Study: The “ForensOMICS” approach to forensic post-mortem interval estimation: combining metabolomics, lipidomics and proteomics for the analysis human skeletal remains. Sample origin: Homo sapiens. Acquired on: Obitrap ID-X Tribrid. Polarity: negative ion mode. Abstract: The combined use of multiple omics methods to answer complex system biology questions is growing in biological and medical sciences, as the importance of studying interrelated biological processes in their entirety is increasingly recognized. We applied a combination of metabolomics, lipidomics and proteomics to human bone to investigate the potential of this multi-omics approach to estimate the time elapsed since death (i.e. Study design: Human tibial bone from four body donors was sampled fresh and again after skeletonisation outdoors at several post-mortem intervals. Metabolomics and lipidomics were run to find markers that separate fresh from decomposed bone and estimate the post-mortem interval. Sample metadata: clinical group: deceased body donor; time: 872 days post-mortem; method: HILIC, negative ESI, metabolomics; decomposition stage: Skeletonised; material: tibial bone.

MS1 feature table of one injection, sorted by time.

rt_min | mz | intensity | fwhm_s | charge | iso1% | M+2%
5.15 | 1171.987 | 9.9e4 | 7 | 1 | 83 | 37
5.15 | 889.554 | 8.5e4 | 9 | 1 | 51 | -
5.15 | 689.376 | 7.8e4 | 21 | - | - | -
5.15 | 1025.749 | 5.3e4 | 7 | - | - | -
5.16 | 1198.003 | 2.6e5 | 7 | 1 | 74 | -
5.16 | 819.543 | 2.6e5 | 9 | 1 | 57 | 15
5.16 | 533.417 | 5.7e4 | 8 | - | - | -
5.16 | 1143.671 | 2.1e5 | 8 | 1 | 54 | -
5.16 | 821.597 | 1.8e5 | 8 | 1 | 48 | -
5.16 | 625.514 | 1.6e5 | 6 | 1 | 41 | -
5.16 | 771.547 | 1.4e5 | 9 | 1 | 18 | -
5.16 | 847.565 | 1.2e5 | 8 | - | - | -
5.16 | 812.508 | 6.1e4 | 5 | - | - | -
5.16 | 513.396 | 5.8e4 | 6 | - | - | -
5.17 | 1064.730 | 6.3e4 | 6 | 1 | 74 | -
5.18 | 878.213 | 2.3e5 | 6 | 1 | 89 | 43
5.18 | 780.581 | 2.1e5 | 9 | - | - | -
5.18 | 1127.686 | 1.0e5 | 9 | - | - | -
5.18 | 894.202 | 6.5e4 | 5 | 1 | 74 | 51
5.18 | 805.620 | 4.7e4 | 30 | - | - | -
5.19 | 877.212 | 2.4e5 | 6 | - | - | -
5.19 | 634.464 | 5.7e4 | 7 | - | - | -
5.19 | 797.703 | 5.2e4 | 14 | 1 | 59 | -
5.20 | 895.558 | 8.6e4 | 12 | 1 | 44 | -
5.22 | 744.620 | 4.8e4 | 11 | - | - | -
5.23 | 1163.696 | 9.0e4 | 7 | 1 | 108 | 44
5.23 | 937.805 | 5.7e4 | 7 | - | - | -
5.23 | 825.584 | 5.4e4 | 6 | 1 | 56 | -
5.24 | 639.530 | 2.8e5 | 7 | 1 | 42 | -
5.26 | 1003.713 | 8.1e4 | 8 | 1 | 74 | -
5.26 | 646.443 | 5.8e4 | 6 | 1 | 67 | -
5.27 | 1066.710 | 2.2e5 | 7 | 1 | 50 | -
5.27 | 1133.740 | 1.9e5 | 7 | - | - | -
5.27 | 505.330 | 1.5e5 | 6 | 1 | 42 | -
5.27 | 672.522 | 1.5e5 | 7 | 1 | 56 | -
5.27 | 679.490 | 1.3e5 | 6 | 1 | 34 | -
5.27 | 823.719 | 1.3e5 | 6 | 1 | 65 | 14
5.27 | 559.432 | 1.1e5 | 7 | 1 | 40 | -
5.27 | 676.496 | 1.1e5 | 6 | 1 | 55 | -
5.27 | 712.546 | 9.2e4 | 7 | 1 | 39 | -
5.27 | 1035.703 | 8.9e4 | 8 | - | - | -
5.27 | 743.617 | 8.5e4 | 14 | - | - | -
5.27 | 938.808 | 5.7e4 | 7 | - | - | -
5.27 | 1185.697 | 4.9e4 | 9 | 1 | 75 | -
5.28 | 1137.681 | 8.1e4 | 6 | 1 | 88 | 34
5.28 | 683.501 | 5.6e4 | 5 | 1 | 49 | -
5.28 | 1096.760 | 1.8e5 | 7 | 1 | 69 | 30
5.28 | 589.449 | 1.6e5 | 7 | 1 | 43 | -
5.28 | 1117.711 | 1.4e5 | 9 | 1 | 84 | -
5.28 | 977.699 | 7.0e4 | 6 | 1 | 97 | -
5.28 | 1159.680 | 6.3e4 | 5 | 1 | 78 | 34
5.29 | 459.325 | 2.5e5 | 6 | 1 | 39 | -
5.29 | 1142.765 | 1.7e5 | 6 | 1 | 71 | 33
5.29 | 1134.737 | 1.6e5 | 6 | 1 | 44 | -
5.29 | 1089.662 | 1.5e5 | 6 | 1 | 67 | -
5.29 | 1159.756 | 1.3e5 | 6 | 1 | 66 | 29
5.29 | 468.963 | 1.2e5 | 6 | 1 | 25 | 55
5.29 | 466.966 | 9.8e4 | 6 | 1 | 27 | -
5.29 | 453.429 | 8.9e4 | 8 | - | - | -
5.29 | 787.519 | 8.0e4 | 6 | 1 | 60 | -
5.29 | 658.506 | 7.0e4 | 6 | - | - | -
5.29 | 595.377 | 6.9e4 | 6 | 1 | 37 | -
5.29 | 1158.753 | 6.1e4 | 17 | - | - | -
5.29 | 495.302 | 5.7e4 | 6 | - | - | -
5.29 | 532.377 | 5.6e4 | 6 | - | - | -
5.29 | 872.582 | 5.5e4 | 16 | - | - | -
5.30 | 793.559 | 2.8e5 | 8 | - | - | -
5.30 | 1107.683 | 1.9e5 | 6 | - | - | -
5.30 | 917.565 | 1.5e5 | 8 | - | - | -
5.30 | 777.635 | 1.4e5 | 6 | 1 | 56 | 17
5.30 | 1067.645 | 1.2e5 | 8 | 1 | 70 | 54
5.30 | 482.316 | 8.5e4 | 8 | - | - | -
5.30 | 1045.692 | 7.7e4 | 8 | 1 | 62 | -
5.30 | 842.598 | 5.6e4 | 7 | 1 | 50 | -
5.31 | 1063.645 | 1.0e5 | 6 | 1 | 73 | 33
5.32 | 546.487 | 2.4e5 | 8 | 1 | 32 | 10
5.32 | 820.578 | 1.2e5 | 8 | - | - | -
5.32 | 871.578 | 1.0e5 | 16 | - | - | -
5.32 | 578.478 | 4.9e4 | 8 | - | - | -
5.32 | 659.509 | 4.9e4 | 6 | - | - | -
5.33 | 918.567 | 7.9e4 | 8 | 1 | 46 | -
5.33 | 810.519 | 4.7e4 | 9 | - | - | -
5.34 | 633.435 | 8.2e4 | 6 | 1 | 55 | -
5.34 | 732.524 | 4.7e4 | 13 | - | - | -
5.36 | 672.459 | 1.4e5 | 12 | 1 | 35 | 19
5.36 | 793.511 | 8.4e4 | 5 | 1 | 60 | -
5.37 | 733.500 | 2.6e5 | 8 | 1 | 46 | 12
5.37 | 819.528 | 9.7e4 | 9 | 1 | 49 | -
5.37 | 809.515 | 9.7e4 | 12 | - | - | -
5.37 | 613.401 | 8.7e4 | 6 | - | - | -
5.38 | 623.449 | 2.5e5 | 6 | 1 | 35 | 10
5.38 | 1168.781 | 4.8e4 | 12 | - | - | -
5.39 | 1111.930 | 6.1e4 | 7 | 1 | 72 | 49
5.40 | 1085.915 | 2.3e5 | 6 | 1 | 65 | 24
5.40 | 957.653 | 6.9e4 | 10 | - | - | -
5.40 | 877.555 | 5.5e4 | 8 | 1 | 66 | -
5.40 | 899.612 | 5.5e4 | 10 | - | - | -
5.40 | 811.588 | 5.0e4 | 7 | - | - | -
5.41 | 1122.776 | 5.2e4 | 12 | 1 | 77 | -
5.41 | 910.577 | 5.0e4 | 11 | - | - | -
5.42 | 719.566 | 1.8e5 | 7 | 1 | 45 | 16
5.42 | 827.507 | 8.1e4 | 8 | - | - | -
5.42 | 904.573 | 7.8e4 | 8 | - | - | -
5.42 | 1059.899 | 7.7e4 | 6 | 1 | 79 | -
5.42 | 891.511 | 7.0e4 | 7 | 1 | 59 | -
5.42 | 857.565 | 7.0e4 | 8 | - | - | -
5.42 | 1040.767 | 6.8e4 | 9 | 1 | 30 | -
5.42 | 797.914 | 6.0e4 | 4 | - | - | -
5.42 | 785.333 | 5.7e4 | 5 | - | - | -
5.43 | 835.613 | 2.4e5 | 9 | 1 | 48 | 20
5.43 | 616.496 | 1.3e5 | 6 | 1 | 57 | -
5.43 | 520.908 | 1.0e5 | 148 | - | - | -
5.43 | 825.508 | 6.1e4 | 9 | 1 | 63 | -
5.43 | 813.534 | 6.1e4 | 5 | 1 | 55 | -
5.43 | 510.879 | 4.8e4 | 21 | - | - | -
5.45 | 845.543 | 1.8e5 | 6 | 1 | 56 | -
5.45 | 903.570 | 1.5e5 | 8 | - | - | -
5.45 | 909.574 | 1.3e5 | 9 | - | - | -
5.45 | 474.357 | 9.3e4 | 6 | 1 | 24 | -
5.45 | 791.675 | 7.8e4 | 8 | 1 | 52 | -
5.45 | 595.503 | 7.8e4 | 7 | 1 | 37 | -
5.45 | 1191.766 | 6.6e4 | 6 | 1 | 67 | -
5.45 | 828.510 | 5.1e4 | 8 | - | - | -
5.45 | 646.506 | 4.8e4 | 6 | - | - | -
5.46 | 1039.764 | 9.4e4 | 9 | - | - | -
5.46 | 633.495 | 5.9e4 | 7 | 1 | 35 | -
5.47 | 472.378 | 1.5e5 | 6 | 1 | 44 | -
5.47 | 535.373 | 1.2e5 | 6 | 1 | 38 | -
5.47 | 629.441 | 5.7e4 | 5 | 1 | 40 | -
5.47 | 774.529 | 4.9e4 | 11 | - | - | -
5.48 | 1139.696 | 2.3e5 | 6 | 1 | 79 | 20
5.49 | 1130.671 | 2.3e5 | 6 | 1 | 80 | 38
5.49 | 632.360 | 8.0e4 | 7 | 1 | 40 | -
5.49 | 817.529 | 7.3e4 | 6 | 1 | 44 | -
5.49 | 1156.687 | 5.6e4 | 8 | - | - | -
5.50 | 679.524 | 8.2e4 | 7 | 1 | 48 | -
5.51 | 446.375 | 1.1e5 | 7 | 1 | 38 | -
5.51 | 683.421 | 6.5e4 | 24 | - | - | -
5.51 | 614.497 | 5.9e4 | 6 | - | - | -
5.51 | 1079.653 | 4.7e4 | 7 | 1 | 97 | -
5.52 | 453.429 | 1.3e5 | 7 | 1 | 28 | -
5.52 | 497.261 | 5.7e4 | 5 | 1 | 30 | -
5.53 | 584.487 | 1.1e5 | 6 | 1 | 40 | -
5.53 | 642.512 | 7.6e4 | 6 | 1 | 43 | -
5.53 | 574.458 | 5.3e4 | 6 | - | - | -
5.53 | 655.514 | 4.8e4 | 6 | - | - | -
5.53 | 601.478 | 4.7e4 | 6 | - | - | -
5.54 | 1107.684 | 1.6e5 | 11 | - | - | -
5.54 | 1118.714 | 8.0e4 | 8 | - | - | -
5.54 | 555.380 | 4.8e4 | 5 | - | - | -
5.55 | 519.404 | 2.7e5 | 5 | 1 | 41 | 9
5.55 | 1053.636 | 8.1e4 | 7 | 1 | 70 | 52
5.56 | 667.524 | 5.2e4 | 6 | 1 | 62 | -
5.57 | 931.579 | 3.0e5 | 7 | 1 | 67 | 20
5.57 | 834.593 | 2.0e5 | 8 | - | - | -
5.57 | 885.594 | 1.6e5 | 15 | 1 | 59 | 22
5.57 | 1109.685 | 1.1e5 | 9 | - | - | -
5.57 | 856.613 | 1.1e5 | 5 | 1 | 44 | -
5.57 | 517.461 | 1.0e5 | 27 | - | - | -
5.57 | 677.521 | 9.1e4 | 6 | 1 | 57 | -
5.57 | 707.517 | 8.0e4 | 5 | 1 | 50 | 19
5.57 | 673.490 | 6.9e4 | 6 | - | - | -
5.57 | 771.594 | 6.0e4 | 6 | 1 | 61 | -
5.57 | 582.399 | 4.7e4 | 7 | - | - | -
5.58 | 532.399 | 1.3e5 | 6 | 1 | 32 | -
5.58 | 532.377 | 6.8e4 | 6 | 1 | 26 | -
5.58 | 1063.665 | 4.9e4 | 7 | 1 | 55 | -
5.60 | 1094.671 | 6.8e4 | 17 | - | - | -
5.60 | 672.522 | 6.7e4 | 6 | 1 | 41 | -
5.60 | 789.485 | 5.1e4 | 8 | 1 | 51 | -
5.61 | 1095.682 | 2.9e5 | 7 | 1 | 66 | 55
5.61 | 1105.711 | 1.4e5 | 6 | 1 | 63 | -
5.61 | 493.460 | 8.3e4 | 8 | - | - | -
5.61 | 691.489 | 6.8e4 | 7 | - | - | -
5.61 | 1122.701 | 6.3e4 | 6 | 1 | 57 | -
5.62 | 1077.661 | 1.4e5 | 6 | 1 | 72 | -
5.64 | 553.493 | 5.2e4 | 7 | - | - | -
5.65 | 607.419 | 1.8e5 | 5 | 1 | 33 | -
5.65 | 516.417 | 7.6e4 | 5 | - | - | -
5.65 | 694.535 | 6.8e4 | 5 | 1 | 24 | -
5.65 | 607.468 | 6.7e4 | 6 | 1 | 50 | -
5.66 | 682.433 | 2.7e5 | 5 | 1 | 40 | -
5.66 | 846.683 | 1.7e5 | 6 | 1 | 61 | 20
5.66 | 522.450 | 1.4e5 | 5 | 1 | 31 | -
5.66 | 636.444 | 1.4e5 | 6 | 1 | 43 | -
5.66 | 526.446 | 1.4e5 | 6 | 1 | 33 | -
5.66 | 543.436 | 6.1e4 | 6 | 1 | 32 | -
5.66 | 431.351 | 5.8e4 | 7 | - | - | -
5.67 | 603.464 | 7.8e4 | 7 | 1 | 46 | -
5.68 | 728.446 | 1.6e5 | 6 | 1 | 40 | -
5.68 | 577.481 | 8.6e4 | 8 | - | - | -
5.69 | 688.480 | 8.5e4 | 7 | - | - | -
5.70 | 605.472 | 2.8e5 | 6 | 1 | 39 | -
5.70 | 556.456 | 1.0e5 | 5 | 1 | 39 | -
5.70 | 796.433 | 6.4e4 | 6 | - | - | -
5.71 | 702.459 | 1.9e5 | 7 | 1 | 48 | 16
5.71 | 656.470 | 1.0e5 | 6 | 1 | 45 | -
5.71 | 754.461 | 1.0e5 | 7 | 1 | 49 | -
5.71 | 564.534 | 8.8e4 | 7 | 1 | 41 | -
5.71 | 648.459 | 8.6e4 | 8 | 1 | 56 | -
5.71 | 822.449 | 4.8e4 | 5 | - | - | -
5.72 | 1158.752 | 1.6e5 | 6 | - | - | -
5.72 | 542.477 | 1.3e5 | 7 | 1 | 38 | -
5.72 | 700.490 | 9.6e4 | 7 | - | - | -
5.72 | 1160.754 | 8.3e4 | 6 | - | - | -
5.72 | 1155.683 | 6.6e4 | 6 | - | - | -
5.72 | 513.429 | 6.2e4 | 6 | - | - | -
5.72 | 627.493 | 6.0e4 | 7 | - | - | -
5.72 | 1166.717 | 5.9e4 | 8 | 1 | 55 | -
5.73 | 779.587 | 8.0e4 | 5 | 1 | 44 | -
5.73 | 1122.775 | 7.8e4 | 7 | 1 | 75 | 27
5.73 | 1096.760 | 5.4e4 | 6 | - | - | -
5.75 | 733.500 | 1.8e5 | 6 | 1 | 47 | -
5.75 | 1159.755 | 1.2e5 | 7 | - | - | -
5.75 | 1132.736 | 8.7e4 | 6 | 1 | 86 | -
5.75 | 721.548 | 7.3e4 | 7 | 1 | 40 | -
5.75 | 1168.781 | 6.6e4 | 6 | 1 | 83 | -
5.75 | 1156.687 | 6.1e4 | 6 | - | - | -
5.75 | 592.493 | 5.9e4 | 7 | 1 | 46 | -
5.75 | 1142.765 | 5.1e4 | 6 | 1 | 61 | -
5.76 | 409.309 | 1.3e5 | 6 | 1 | 38 | -
5.76 | 765.572 | 1.3e5 | 11 | 1 | 54 | 17
5.76 | 692.485 | 8.7e4 | 6 | - | - | -
5.77 | 641.513 | 1.7e5 | 7 | 1 | 49 | 13
5.77 | 1067.652 | 1.2e5 | 9 | - | - | -
5.77 | 1069.653 | 7.7e4 | 8 | - | - | -
5.77 | 582.878 | 7.3e4 | 124 | - | - | -
5.77 | 758.540 | 6.9e4 | 7 | - | - | -
5.78 | 597.393 | 5.3e4 | 6 | - | - | -
5.79 | 595.503 | 1.7e5 | 7 | 1 | 33 | 10
5.79 | 921.576 | 9.8e4 | 10 | 1 | 53 | -
5.79 | 1068.656 | 8.5e4 | 10 | - | - | -
5.79 | 552.461 | 7.8e4 | 7 | 1 | 35 | -
5.79 | 575.439 | 6.9e4 | 6 | - | - | -
5.79 | 934.662 | 6.7e4 | 7 | 1 | 67 | -
5.79 | 1063.734 | 6.7e4 | 7 | - | - | -
5.79 | 466.301 | 6.5e4 | 45 | 1 | 40 | -
5.79 | 517.298 | 5.1e4 | 44 | 1 | 45 | -
5.79 | 581.495 | 5.0e4 | 6 | - | - | -
5.79 | 542.433 | 4.6e4 | 7 | - | - | -
5.80 | 693.505 | 7.4e4 | 6 | - | - | -
5.81 | 1045.550 | 5.2e4 | 7 | 1 | 34 | -
5.82 | 759.516 | 8.3e4 | 8 | 1 | 47 | -
5.83 | 977.562 | 9.6e4 | 9 | 1 | 51 | 23
5.83 | 772.374 | 9.0e4 | 51 | - | - | -
5.84 | 630.511 | 1.9e5 | 5 | 1 | 42 | -
5.84 | 479.445 | 1.5e5 | 12 | 1 | 34 | -
5.84 | 694.491 | 6.3e4 | 7 | 1 | 48 | 44
5.84 | 730.328 | 5.8e4 | 51 | - | - | -
5.84 | 903.518 | 5.7e4 | 6 | 1 | 59 | -
5.84 | 1053.706 | 4.8e4 | 8 | 1 | 82 | -
5.84 | 899.547 | 4.7e4 | 8 | - | - | -
5.85 | 465.429 | 5.5e4 | 11 | - | - | -
5.86 | 658.514 | 1.0e5 | 7 | 1 | 46 | -
5.87 | 872.698 | 1.3e5 | 6 | - | - | -
5.87 | 1118.715 | 1.2e5 | 7 | 1 | 49 | -
5.87 | 1037.719 | 8.3e4 | 7 | - | - | -
5.87 | 1027.690 | 7.5e4 | 6 | 1 | 51 | 35
5.87 | 1134.703 | 5.7e4 | 8 | 1 | 74 | -
5.87 | 1111.688 | 5.5e4 | 6 | - | - | -
5.87 | 627.446 | 5.0e4 | 26 | - | - | -
5.88 | 648.459 | 7.4e4 | 6 | - | - | -
5.90 | 534.487 | 1.8e5 | 8 | 1 | 41 | -
5.90 | 1117.712 | 1.5e5 | 8 | - | - | -
5.90 | 801.535 | 1.4e5 | 6 | 1 | 44 | 15
5.90 | 873.702 | 7.3e4 | 7 | - | - | -
5.90 | 869.521 | 6.1e4 | 6 | 1 | 53 | -
5.90 | 1038.721 | 5.4e4 | 7 | 1 | 35 | -
5.91 | 560.503 | 1.1e5 | 10 | 1 | 42 | -
5.91 | 470.316 | 6.6e4 | 8 | 1 | 42 | -
5.92 | 587.462 | 1.1e5 | 7 | 1 | 53 | -
5.92 | 660.430 | 6.2e4 | 5 | 1 | 42 | -
5.92 | 684.449 | 6.1e4 | 5 | 1 | 45 | -
5.93 | 560.443 | 2.0e5 | 6 | 1 | 30 | 26
5.93 | 861.546 | 8.7e4 | 7 | 1 | 41 | 27
5.93 | 639.529 | 7.7e4 | 7 | 1 | 44 | -
5.93 | 712.490 | 7.5e4 | 6 | 1 | 45 | -
5.93 | 656.527 | 6.2e4 | 6 | 1 | 42 | -
5.93 | 757.417 | 5.2e4 | 5 | 1 | 59 | -
5.93 | 1045.692 | 5.1e4 | 6 | 1 | 67 | -
5.94 | 632.507 | 5.8e4 | 5 | 1 | 42 | -
5.95 | 769.546 | 2.1e5 | 7 | - | - | -
5.95 | 677.519 | 7.2e4 | 13 | - | - | -
5.95 | 895.570 | 5.1e4 | 6 | - | - | -
5.95 | 496.331 | 4.8e4 | 7 | - | - | -
5.95 | 826.557 | 1.8e5 | 7 | 1 | 50 | -
5.95 | 580.492 | 8.6e4 | 8 | - | - | -
5.97 | 770.549 | 9.5e4 | 7 | 1 | 50 | -
5.97 | 763.573 | 9.2e4 | 21 | - | - | -
5.97 | 693.505 | 5.2e4 | 5 | 1 | 50 | -
5.98 | 919.580 | 2.0e5 | 6 | 1 | 79 | -
5.98 | 1182.795 | 1.6e5 | 7 | 1 | 75 | 32
5.98 | 822.593 | 1.2e5 | 7 | 1 | 55 | -
5.98 | 671.463 | 7.8e4 | 14 | 1 | 55 | -
5.98 | 894.566 | 6.3e4 | 7 | - | - | -
5.98 | 844.614 | 5.8e4 | 8 | 1 | 59 | -
5.98 | 1199.785 | 5.6e4 | 8 | - | - | -
5.99 | 934.662 | 1.8e5 | 6 | 1 | 56 | 20
5.99 | 758.539 | 1.1e5 | 7 | 1 | 47 | -
5.99 | 1157.783 | 9.4e4 | 7 | 1 | 37 | -
5.99 | 847.567 | 9.1e4 | 6 | 1 | 51 | -
5.99 | 509.350 | 8.0e4 | 61 | - | - | -
5.99 | 746.540 | 6.7e4 | 8 | - | - | -
6.00 | 1110.775 | 1.8e5 | 6 | - | - | -
6.00 | 1136.790 | 1.7e5 | 7 | 1 | 75 | 40
6.00 | 583.434 | 1.2e5 | 6 | 1 | 56 | -
6.00 | 742.462 | 8.6e4 | 7 | - | - | -
6.00 | 684.490 | 4.7e4 | 5 | - | - | -
6.01 | 721.500 | 1.8e5 | 6 | 1 | 50 | 16
6.01 | 873.590 | 7.8e4 | 7 | 1 | 55 | -
6.02 | 1146.752 | 2.8e5 | 7 | 1 | 68 | 46
6.02 | 572.443 | 2.5e5 | 6 | 1 | 38 | 24
6.02 | 779.587 | 1.7e5 | 7 | 1 | 48 | -
6.02 | 646.514 | 1.6e5 | 6 | 1 | 47 | -
6.02 | 599.462 | 1.6e5 | 6 | 1 | 32 | -
6.02 | 1156.780 | 1.5e5 | 7 | - | - | -
6.02 | 731.548 | 4.6e4 | 8 | - | - | -
6.03 | 665.545 | 1.6e5 | 7 | 1 | 53 | -
6.03 | 1111.778 | 1.1e5 | 6 | - | - | -
6.03 | 682.490 | 9.8e4 | 6 | 1 | 41 | -
6.03 | 696.449 | 9.6e4 | 5 | 1 | 35 | -
6.03 | 609.519 | 8.2e4 | 6 | 1 | 52 | -
6.04 | 1155.683 | 1.8e5 | 7 | 1 | 80 | 63
6.04 | 923.592 | 1.6e5 | 7 | 1 | 64 | -
6.04 | 459.346 | 1.1e5 | 9 | 1 | 33 | -
6.04 | 615.518 | 7.0e4 | 6 | 1 | 64 | -
6.05 | 859.574 | 1.8e5 | 6 | 1 | 51 | -
6.05 | 1165.711 | 9.8e4 | 7 | 1 | 79 | 30
6.05 | 730.545 | 7.6e4 | 9 | - | - | -
6.05 | 745.581 | 6.1e4 | 5 | - | - | -
6.06 | 808.577 | 2.7e5 | 6 | 1 | 48 | -
6.06 | 830.598 | 1.2e5 | 7 | - | - | -
6.06 | 746.583 | 4.8e4 | 3 | - | - | -
6.07 | 815.503 | 1.7e5 | 6 | - | - | -
6.07 | 831.545 | 1.6e5 | 7 | 1 | 43 | 28
6.07 | 899.533 | 6.6e4 | 6 | 1 | 72 | -
6.08 | 1139.696 | 1.6e5 | 5 | 1 | 68 | 25
6.08 | 841.518 | 1.4e5 | 7 | 1 | 46 | -
6.08 | 909.505 | 4.9e4 | 7 | 1 | 51 | -
6.09 | 1129.667 | 2.5e5 | 6 | 1 | 73 | 51
6.09 | 755.543 | 1.6e5 | 6 | 1 | 57 | 42
6.09 | 602.498 | 1.6e5 | 6 | - | - | -
6.09 | 601.387 | 9.5e4 | 6 | 1 | 57 | -
6.09 | 1068.664 | 6.7e4 | 6 | 1 | 63 | -
6.10 | 598.503 | 2.9e5 | 6 | 1 | 41 | 11
6.10 | 799.718 | 2.6e5 | 4 | 1 | 46 | 21
6.10 | 1123.701 | 2.3e5 | 8 | 1 | 50 | -
6.10 | 665.510 | 2.2e5 | 5 | 1 | 36 | -
6.10 | 1131.728 | 1.8e5 | 8 | 1 | 61 | -
6.10 | 701.493 | 1.0e5 | 4 | - | - | -
6.10 | 935.897 | 9.6e4 | 5 | 1 | 71 | -
6.10 | 879.549 | 8.9e4 | 5 | 1 | 43 | -
6.10 | 816.506 | 7.6e4 | 7 | - | - | -
6.10 | 563.502 | 7.2e4 | 11 | 1 | 41 | -
6.10 | 592.469 | 7.2e4 | 6 | 1 | 58 | 37
6.10 | 712.482 | 6.7e4 | 7 | 1 | 67 | -
6.10 | 505.461 | 6.5e4 | 27 | - | - | -
6.10 | 883.489 | 6.5e4 | 7 | - | - | -
6.10 | 754.581 | 6.3e4 | 4 | 1 | 56 | -
6.10 | 590.477 | 5.9e4 | 6 | 1 | 32 | -
6.10 | 768.587 | 5.1e4 | 9 | - | - | -
6.10 | 640.475 | 4.7e4 | 11 | - | - | -
6.11 | 913.804 | 1.7e5 | 6 | 1 | 79 | 25
6.11 | 652.495 | 1.5e5 | 6 | 1 | 39 | -
6.11 | 588.474 | 1.4e5 | 6 | - | - | -
6.11 | 615.493 | 1.2e5 | 5 | 1 | 34 | -
6.11 | 922.606 | 9.2e4 | 6 | - | - | -
6.11 | 871.757 | 8.5e4 | 5 | 1 | 82 | 25
6.11 | 691.562 | 7.0e4 | 6 | 1 | 49 | -
6.11 | 671.407 | 6.0e4 | 5 | 1 | 44 | -
6.11 | 1063.734 | 5.6e4 | 5 | - | - | -
6.11 | 725.606 | 4.9e4 | 16 | 1 | 69 | -
6.12 | 535.432 | 2.6e5 | 6 | 1 | 30 | 11
6.12 | 562.458 | 1.5e5 | 9 | 1 | 44 | 40
6.12 | 503.421 | 7.0e4 | 5 | 1 | 28 | -
6.12 | 581.437 | 6.0e4 | 5 | - | - | -
6.12 | 1148.720 | 5.7e4 | 5 | - | - | -
6.13 | 589.478 | 1.6e5 | 8 | - | - | -
6.13 | 767.584 | 1.4e5 | 9 | - | - | -
6.13 | 603.420 | 1.0e5 | 6 | 1 | 41 | -
6.13 | 890.708 | 5.1e4 | 8 | - | - | -
6.14 | 657.495 | 1.3e5 | 6 | - | - | -
6.14 | 686.469 | 1.1e5 | 11 | 1 | 48 | -
6.14 | 831.614 | 1.1e5 | 10 | 1 | 42 | 17
6.14 | 773.376 | 6.5e4 | 54 | - | - | -
6.14 | 943.200 | 5.3e4 | 5 | 1 | 71 | -
6.14 | 738.505 | 4.7e4 | 8 | - | - | -
6.15 | 821.589 | 4.6e4 | 8 | - | - | -
6.16 | 1105.712 | 3.0e5 | 8 | 1 | 74 | 24
6.16 | 1098.686 | 2.2e5 | 7 | 1 | 25 | -
6.16 | 439.414 | 1.4e5 | 7 | 1 | 31 | -
6.16 | 968.220 | 7.9e4 | 6 | 1 | 63 | 56
6.16 | 634.466 | 5.1e4 | 7 | - | - | -
6.16 | 1059.705 | 5.0e4 | 7 | 1 | 79 | -
6.16 | 658.499 | 4.7e4 | 6 | - | - | -
6.17 | 481.461 | 9.5e4 | 6 | 1 | 37 | -
6.18 | 735.517 | 7.6e4 | 8 | 1 | 38 | -
6.18 | 560.347 | 5.7e4 | 43 | - | - | -
6.19 | 703.537 | 1.7e5 | 6 | 1 | 46 | 14
6.19 | 654.438 | 1.1e5 | 5 | 1 | 56 | -
